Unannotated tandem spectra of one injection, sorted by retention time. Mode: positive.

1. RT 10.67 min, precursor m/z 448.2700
top: m/z 167.9971, 448.2695
mid: m/z 168.0564, 168.9998, 169.9829, 177.1626, 198.9597, 200.9494, 217.1627, 282.2787, 368.2914, 386.2838, 391.3406, 446.4331
low: m/z 199.8829, 228.0309, 338.3382, 355.0590, 363.3751, 421.3419, 446.3190, 446.3823

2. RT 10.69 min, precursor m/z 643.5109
top: m/z 177.0890, 337.2313
mid: m/z 193.1184, 338.2409, 353.2660, 497.3792, 640.4158
low: m/z 203.1266, 219.1407, 225.1626, 233.1678, 249.1337, 296.2013, 304.3041, 313.1745, 355.1199, 355.2356, 417.2505, 473.2554, 477.1647, 498.3868, 504.2914, 517.1895, 521.5076, 530.2120, 619.4294, 625.4685, 641.5333

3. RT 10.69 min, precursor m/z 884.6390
top: m/z 591.2584, 609.2720, 882.6528
high: m/z 608.2630, 610.2806, 881.6495
mid: m/z 198.0575, 221.1046, 229.1943, 234.1983, 260.2437, 273.0706, 283.1441, 284.2544, 294.2367, 305.1566, 422.1091, 547.2392, 549.2513, 550.8486, 592.2667, 593.2703, 607.2676, 611.2697, 630.4071, 677.5402, 869.5599, 881.5752

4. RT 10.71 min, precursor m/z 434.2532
top: m/z 434.2580
mid: m/z 167.9945, 352.3548
low: m/z 168.9925, 169.9887, 246.0945, 282.2337, 287.2729, 339.0443, 350.2883, 351.3471, 352.3196, 364.3043, 365.3053, 416.2535, 417.2436, 431.3597, 432.2563, 432.4613

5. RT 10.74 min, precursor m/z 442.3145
top: m/z 360.2381, 442.3125
high: m/z 361.2317
low: m/z 181.0874, 183.0491, 231.9315, 259.1819, 262.2223, 267.0217, 289.1451, 359.1807, 362.2360, 363.3737, 397.2173, 424.2401, 424.2750, 425.3997

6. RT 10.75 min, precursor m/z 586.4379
top: m/z 474.3122
high: m/z 475.3138
mid: m/z 362.1872, 418.2486, 530.3756
low: m/z 363.1960, 419.2554, 476.3103, 531.3770

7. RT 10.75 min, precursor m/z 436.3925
top: m/z 436.3918
mid: m/z 269.2277
low: m/z 184.9581, 199.1554, 248.1381, 270.1855, 270.2343, 281.2259, 287.7976, 296.2319, 312.3263, 318.1780, 322.2523, 337.2709, 339.1707, 350.2832, 351.2846, 354.3628, 364.3033, 378.3157, 379.2218, 396.3239, 402.2877, 425.1717, 433.3758, 433.4155, 434.2746

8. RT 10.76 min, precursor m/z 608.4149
top: m/z 467.2330, 537.3172
high: m/z 397.1551, 538.3102
mid: m/z 251.0490, 327.0770, 468.2359, 469.2415, 539.3188
low: m/z 177.1259, 214.2556, 231.0918, 244.2184, 268.2397, 278.2857, 303.2450, 321.1236, 323.3185, 324.2835, 324.3136, 325.3011, 328.0955, 341.3060, 391.1972, 398.1596, 453.2141, 538.3669, 605.2747

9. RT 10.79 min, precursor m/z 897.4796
top: m/z 563.2249, 619.2957
high: m/z 564.2313, 675.3509
mid: m/z 396.4168, 415.1716, 620.2953, 621.2983, 676.3542
low: m/z 185.1345, 254.1076, 270.0983, 275.1663, 307.2790, 308.2726, 395.1348, 457.2125, 513.2538, 565.2321, 568.4025, 619.8745, 677.3549, 711.2765, 712.3005, 731.4180, 767.3365, 824.4304, 893.6529

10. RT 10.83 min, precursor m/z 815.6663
top: m/z 396.4182
high: m/z 189.1587, 272.1942, 526.4664, 535.2709, 536.2802, 609.4952, 813.5690
mid: m/z 173.1014, 211.1444, 251.1117, 397.4346, 418.4039, 422.4465, 498.4747, 527.4638, 534.2653, 565.3472, 583.4963, 610.5026, 779.6257, 797.6564, 798.6603, 799.6860, 813.6192
low: m/z 273.1450, 350.1015, 650.2792

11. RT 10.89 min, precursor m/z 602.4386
top: m/z 207.1133
mid: m/z 173.1302, 193.1199, 195.0765, 202.8333, 208.1373, 234.1328, 259.1769, 259.2418, 261.0545, 279.9376, 291.1105, 302.2211, 322.2817, 362.6672, 386.2744, 428.2278, 432.2371, 434.2602, 442.2235, 443.2346, 447.2658, 475.2278, 499.3166, 516.4006, 568.5905, 574.4033, 600.6096

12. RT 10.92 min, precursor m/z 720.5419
top: m/z 720.5391
high: m/z 608.4151
mid: m/z 497.2955, 548.3895, 609.4064
low: m/z 191.1443, 205.1501, 209.1544, 216.1342, 227.1465, 240.1812, 259.2359, 274.1425, 304.9874, 317.2919, 327.1977, 394.1896, 446.3229, 452.3055, 495.2527, 496.2846, 572.3054, 577.4972, 623.3964, 633.4325, 688.5563, 703.6184, 718.5863

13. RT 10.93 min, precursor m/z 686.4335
top: m/z 669.4075
high: m/z 239.0566, 543.2659, 565.3431, 591.3544, 670.4046
mid: m/z 221.0481, 327.0807, 453.2220, 465.2295, 544.2681, 557.2757, 558.2837, 566.3467, 592.3601
low: m/z 222.0523, 223.0655, 240.0743, 247.1970, 291.1994, 371.2906, 431.1356, 466.2343, 479.2349, 577.3604, 671.4437, 671.5481, 684.5096

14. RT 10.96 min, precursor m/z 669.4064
top: m/z 565.3411, 591.3586
high: m/z 351.3072, 353.0953, 439.2062, 465.2161, 566.3494, 669.4056
mid: m/z 222.0424, 239.0538, 247.1897, 268.1000, 311.3029, 327.0771, 334.3080, 352.2953, 353.2911, 369.3094, 388.3192, 412.3806, 419.1985, 453.2204, 479.2375, 480.2426, 515.3212, 543.2820, 557.2734, 592.3599

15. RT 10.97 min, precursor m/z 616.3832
top: m/z 463.3123, 463.8150, 464.3131
high: m/z 201.0323, 231.0811, 257.0943, 330.6643, 610.4432
mid: m/z 218.0609, 223.0985, 260.1403, 279.0700, 284.2609, 288.1068, 297.0880, 326.1270, 327.3008, 328.2606, 336.1330, 342.1225, 367.2963, 431.1249, 465.3361, 529.2018, 536.2140, 596.4589, 613.4450, 614.4072

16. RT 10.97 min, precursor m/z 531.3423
top: m/z 404.2437, 432.2371
mid: m/z 405.2438, 406.2531, 433.2404, 434.2368
low: m/z 167.9975, 192.1673, 195.1021, 251.0501, 283.2618, 310.0669, 348.2690, 362.2486, 362.3343, 364.3600, 365.3503, 366.3702, 391.2098, 393.3793, 428.9777, 431.2655, 432.1906, 433.3769, 434.4599, 511.1185, 528.5604, 529.4221

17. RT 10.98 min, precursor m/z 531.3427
top: m/z 404.2433, 432.2369
high: m/z 433.2485
mid: m/z 167.9939, 168.0126, 251.0473, 252.0623, 364.3519, 391.2080, 405.2419, 420.2769, 435.2636, 488.3093, 501.5221, 529.4292
low: m/z 168.9982, 253.0514, 288.8720, 325.0783, 337.0845, 373.0562, 387.2622, 390.2406, 406.2470, 434.2313, 461.3747, 506.4426, 529.3011

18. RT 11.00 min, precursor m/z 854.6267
top: m/z 854.6269
mid: m/z 307.2640, 338.1754, 468.2905, 580.4310
low: m/z 194.1829, 201.0478, 226.0773, 236.0520, 270.1825, 277.1919, 287.2406, 291.1760, 295.2082, 338.1484, 340.1673, 345.1583, 368.2929, 416.0249, 524.3506, 549.3672, 579.2277, 677.9517, 688.3387, 806.4791, 808.0034, 809.0269, 833.6326

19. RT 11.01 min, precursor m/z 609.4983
top: m/z 247.2045
mid: m/z 191.1376
low: m/z 173.1254, 197.1294, 208.0709, 210.0992, 248.2116, 249.2142, 255.1989, 260.2400, 272.2418, 282.2798, 283.2615, 287.2339, 305.2843, 310.3192, 324.2893, 373.0255, 412.3609, 509.2542, 581.0823, 591.2570, 607.2861, 607.5065

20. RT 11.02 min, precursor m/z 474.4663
top: m/z 474.4632
mid: m/z 206.1031, 239.0960, 240.2330, 252.2301, 267.2642, 279.2544, 292.2779, 295.1764, 309.2892, 323.1511, 334.9346, 349.3282, 357.3524, 365.2706, 378.3711, 393.3887, 395.1590, 432.3569, 454.4352, 455.4473, 472.4496
low: m/z 167.9884, 175.0587, 386.4177, 392.3760, 418.4168, 431.3644

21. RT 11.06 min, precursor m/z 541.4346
top: m/z 401.2752, 541.4393
mid: m/z 199.1509, 261.1255, 402.2810, 454.4045, 457.1534
low: m/z 202.2068, 208.0876, 219.2091, 259.0049, 263.1344, 282.2879, 288.9571, 291.1615, 294.2414, 387.2631, 404.3000, 413.2027, 420.2845, 473.3868, 521.3058, 538.4557, 538.5446, 539.2689, 539.2872, 539.3251, 539.4341

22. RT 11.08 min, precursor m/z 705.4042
top: m/z 705.4021
mid: m/z 191.1412
low: m/z 192.1433, 193.1453, 197.1919, 201.1222, 215.0471, 231.1914, 233.1735, 300.1008, 398.1295, 411.2677, 413.2810, 482.2704, 563.3268, 580.3732, 581.3848, 605.4540, 607.3830, 619.3919, 621.4341, 662.4380, 663.4470, 684.4254, 685.4450, 703.3982, 703.4815, 703.5400

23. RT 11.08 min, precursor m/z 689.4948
top: m/z 689.4940
high: m/z 577.3716
mid: m/z 578.3695
low: m/z 187.0492, 189.1608, 195.0666, 196.0694, 197.0811, 223.0604, 231.1143, 241.0757, 242.0743, 266.9843, 295.0697, 299.0587, 414.3659, 454.2222, 465.2444, 466.2370, 479.2392, 573.4848, 577.6351, 579.3830, 580.3906, 667.4381, 669.4092, 687.5607, 687.6169

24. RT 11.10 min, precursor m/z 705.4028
top: m/z 705.4030
low: m/z 175.0508, 187.1589, 192.1494, 197.1187, 215.0439, 219.2178, 261.1983, 261.2271, 271.1114, 272.1127, 307.2590, 348.1856, 355.0690, 384.1717, 481.3596, 537.3434, 558.2842, 579.3556, 606.3871, 607.3872, 645.4970, 661.4523, 684.4247, 685.4298, 686.4307, 703.4998, 703.6090

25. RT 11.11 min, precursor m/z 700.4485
top: m/z 683.4216
high: m/z 557.2809, 579.3589, 684.4254
mid: m/z 215.0434, 327.0770, 453.2155, 479.2310, 558.2818, 580.3679, 605.3741, 698.5532
low: m/z 191.1437, 216.0518, 259.0587, 271.1041, 309.0854, 353.0856, 432.1478, 439.2020, 440.1958, 606.3719, 607.3768, 683.5345, 685.4264, 686.4303, 697.4745, 697.5595

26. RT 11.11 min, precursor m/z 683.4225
top: m/z 453.2198, 579.3578, 683.4219
high: m/z 221.0449, 239.0544, 349.2782, 353.0888, 431.1340, 479.2336, 557.2737, 605.3685, 606.3771
mid: m/z 177.0158, 206.0950, 295.1195, 299.0757, 318.1662, 336.2748, 380.1428, 384.3115, 415.3651, 448.2850, 454.2186, 480.2314, 558.2862, 578.3539, 608.3882, 654.5774

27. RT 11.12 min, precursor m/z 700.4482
top: m/z 683.4221
high: m/z 557.2803, 579.3550, 580.3642, 684.4269
mid: m/z 327.0912, 353.0893, 431.1364, 453.2141, 479.2357, 558.2848, 605.3725, 685.4267
low: m/z 191.1050, 215.0485, 243.2336, 271.1079, 325.1995, 454.2178, 480.2462, 559.2900, 571.2883, 577.3538, 581.3642, 606.3774, 607.3943, 682.4032, 697.4713

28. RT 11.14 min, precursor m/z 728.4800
top: m/z 683.4213
high: m/z 557.2903, 558.2723, 579.3597, 684.4293
mid: m/z 194.0823, 197.0816, 213.1664, 215.1830, 234.1142, 253.2171, 265.1292, 318.2472, 385.3286, 415.3311, 453.2221, 479.2263, 584.3622, 685.4294, 724.5006
low: m/z 177.0882, 322.1868, 393.3110, 432.1312, 499.3249, 581.3712, 606.3849, 610.4294

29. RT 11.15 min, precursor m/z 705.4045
top: m/z 705.4042
low: m/z 175.0669, 190.1377, 285.0049, 286.1540, 294.2833, 304.1533, 322.1670, 343.2131, 349.2860, 350.1655, 355.0592, 364.3867, 371.2357, 429.0820, 434.2915, 442.3071, 546.4163, 558.2842, 559.2823, 560.2870, 579.3577, 581.3652, 607.3739, 614.4782, 619.3659, 685.4254, 702.4603

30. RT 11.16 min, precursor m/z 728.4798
top: m/z 683.4239
mid: m/z 557.2800, 579.3580, 605.3764, 684.4299
low: m/z 262.8464, 271.2436, 279.0858, 331.1885, 384.2812, 384.3158, 385.3325, 427.2761, 455.5200, 461.3332, 481.2310, 505.4532, 506.4306, 558.2864, 575.2784, 586.3589, 605.2961, 611.3451, 629.3270, 656.5062, 685.4254, 687.4546, 725.5124

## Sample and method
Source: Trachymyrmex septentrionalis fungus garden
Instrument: maXis
Extract: dichloromethane/methanol
Method: C18 reversed phase, ESI, maXis Q-TOF
Material: fungus garden
Data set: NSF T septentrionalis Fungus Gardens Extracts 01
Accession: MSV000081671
